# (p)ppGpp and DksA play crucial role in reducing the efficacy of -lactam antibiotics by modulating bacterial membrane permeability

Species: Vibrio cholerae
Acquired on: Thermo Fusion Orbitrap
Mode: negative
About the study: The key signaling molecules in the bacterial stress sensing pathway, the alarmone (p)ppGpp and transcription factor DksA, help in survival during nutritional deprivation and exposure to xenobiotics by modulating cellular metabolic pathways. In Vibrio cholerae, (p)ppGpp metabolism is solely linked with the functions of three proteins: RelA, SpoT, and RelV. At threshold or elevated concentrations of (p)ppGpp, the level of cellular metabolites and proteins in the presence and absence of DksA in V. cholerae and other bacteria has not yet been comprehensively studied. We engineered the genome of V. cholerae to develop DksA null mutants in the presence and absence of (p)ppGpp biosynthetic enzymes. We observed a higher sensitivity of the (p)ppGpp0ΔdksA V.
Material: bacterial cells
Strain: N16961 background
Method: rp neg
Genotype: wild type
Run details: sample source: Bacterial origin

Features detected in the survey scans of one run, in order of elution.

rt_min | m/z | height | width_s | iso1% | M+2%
12.35 | 280.938 | 1.6e4 | 30 | - | -
12.35 | 136.863 | 8.0e3 | 12 | - | -
12.35 | 604.872 | 7.3e3 | 21 | - | -
12.35 | 126.979 | 5.2e3 | 39 | - | -
12.35 | 202.961 | 4.6e3 | 58 | - | -
12.35 | 418.916 | 3.8e3 | 44 | - | -
12.35 | 708.827 | 3.4e3 | 18 | - | -
12.38 | 91.014 | 1.3e4 | 7 | - | -
12.38 | 469.913 | 1.2e4 | 60 | - | -
12.38 | 536.884 | 8.1e3 | 34 | - | -
12.38 | 615.845 | 6.8e3 | 30 | - | -
12.38 | 279.857 | 3.8e3 | 14 | - | -
12.38 | 543.846 | 3.5e3 | 11 | - | -
12.40 | 184.950 | 8.9e3 | 37 | - | -
12.40 | 388.913 | 5.1e3 | 35 | - | -
12.40 | 184.916 | 3.7e3 | 16 | - | -
12.43 | 201.932 | 8.4e3 | 25 | - | -
12.43 | 526.856 | 4.8e3 | 18 | - | -
12.43 | 621.862 | 4.4e3 | 23 | - | -
12.43 | 218.963 | 3.6e3 | 30 | - | -
12.46 | 320.953 | 9.9e3 | 50 | - | -
12.46 | 90.773 | 6.7e3 | 25 | - | -
12.46 | 537.901 | 6.6e3 | 35 | - | -
12.46 | 393.894 | 4.5e3 | 21 | - | -
12.46 | 617.225 | 3.1e3 | 85 | - | -
12.46 | 232.953 | 3.1e3 | 16 | - | -
12.49 | 172.958 | 4.9e3 | 32 | - | -
12.49 | 111.009 | 4.5e3 | 12 | - | -
12.49 | 605.888 | 4.0e3 | 53 | - | -
12.49 | 113.000 | 3.3e3 | 30 | - | -
12.52 | 191.931 | 4.8e3 | 25 | - | -
12.52 | 315.934 | 3.3e3 | 18 | - | -
12.52 | 155.071 | 3.3e3 | 12 | - | -
12.52 | 139.076 | 2.7e3 | 11 | - | -
12.55 | 242.976 | 1.5e4 | 37 | - | -
12.55 | 224.965 | 5.1e3 | 18 | - | -
12.55 | 173.118 | 3.2e3 | 19 | - | -
12.58 | 270.971 | 2.8e4 | 41 | - | -
12.58 | 130.957 | 4.3e3 | 84 | - | -
12.61 | 203.886 | 4.1e3 | 58 | - | -
12.61 | 146.983 | 3.8e3 | 25 | - | -
12.61 | 255.233 | 3.4e3 | 16 | - | -
12.61 | 200.063 | 3.2e3 | 12 | - | -
12.64 | 96.969 | 3.0e4 | 41 | - | -
12.64 | 101.024 | 2.9e4 | 37 | - | -
12.64 | 482.900 | 5.5e3 | 73 | - | -
12.64 | 219.952 | 4.5e3 | 50 | - | -
12.64 | 292.958 | 4.3e3 | 55 | - | -
12.64 | 225.927 | 3.7e3 | 30 | - | -
12.64 | 73.029 | 3.6e3 | 32 | - | -
12.64 | 209.984 | 2.7e3 | 14 | - | -
12.67 | 164.998 | 8.5e3 | 43 | - | -
12.70 | 196.944 | 1.7e4 | 32 | - | -
12.70 | 91.011 | 1.3e4 | 44 | - | -
12.70 | 177.957 | 1.0e4 | 73 | - | -
12.70 | 91.235 | 8.0e3 | 16 | - | -
12.70 | 201.889 | 5.7e3 | 53 | - | -
12.70 | 364.935 | 4.1e3 | 53 | - | -
12.70 | 177.040 | 3.1e3 | 21 | - | -
12.73 | 136.863 | 2.7e4 | 64 | - | -
12.73 | 114.990 | 9.8e3 | 14 | - | -
12.73 | 214.953 | 4.2e3 | 12 | - | -
12.73 | 274.960 | 3.8e3 | 21 | - | -
12.73 | 336.931 | 3.8e3 | 27 | - | -
12.73 | 276.924 | 3.2e3 | 19 | - | -
12.76 | 91.015 | 1.4e4 | 37 | - | -
12.76 | 511.853 | 4.1e3 | 27 | - | -
12.76 | 387.876 | 3.2e3 | 21 | - | -
12.79 | 410.935 | 5.4e3 | 37 | - | -
12.79 | 382.940 | 5.3e3 | 62 | - | -
12.79 | 204.993 | 4.9e3 | 30 | - | -
12.79 | 406.903 | 4.8e3 | 55 | - | -
12.79 | 218.932 | 4.0e3 | 32 | - | -
12.79 | 110.025 | 3.3e3 | 12 | - | -
12.79 | 222.950 | 3.2e3 | 30 | - | -
12.79 | 141.019 | 3.1e3 | 19 | - | -
12.82 | 169.834 | 7.5e3 | 37 | - | -
12.82 | 366.911 | 5.4e3 | 43 | - | -
12.82 | 420.251 | 5.0e3 | 66 | - | -
12.82 | 392.930 | 4.1e3 | 32 | - | -
12.82 | 229.960 | 4.0e3 | 35 | - | -
12.82 | 85.029 | 3.3e3 | 19 | - | -
12.82 | 412.899 | 3.0e3 | 25 | - | -
12.85 | 236.937 | 5.1e3 | 57 | - | -
12.85 | 440.912 | 4.8e3 | 34 | - | -
12.85 | 222.985 | 4.4e3 | 36 | - | -
12.85 | 324.908 | 3.8e3 | 18 | - | -
12.85 | 199.899 | 2.3e3 | 14 | - | -
12.88 | 414.912 | 8.3e3 | 48 | - | -
12.88 | 294.947 | 7.9e3 | 34 | - | -
12.88 | 258.959 | 7.1e3 | 43 | - | -
12.88 | 334.940 | 5.5e3 | 69 | - | -
12.88 | 317.892 | 3.9e3 | 37 | - | -
12.88 | 132.030 | 3.5e3 | 25 | - | -
12.88 | 469.841 | 3.2e3 | 18 | - | -
12.88 | 127.002 | 2.3e3 | 18 | - | -
12.91 | 90.993 | 1.8e4 | 28 | - | -
12.91 | 578.869 | 3.8e3 | 16 | - | -
12.91 | 88.012 | 3.0e3 | 16 | - | -
12.91 | 376.923 | 2.6e3 | 14 | - | -
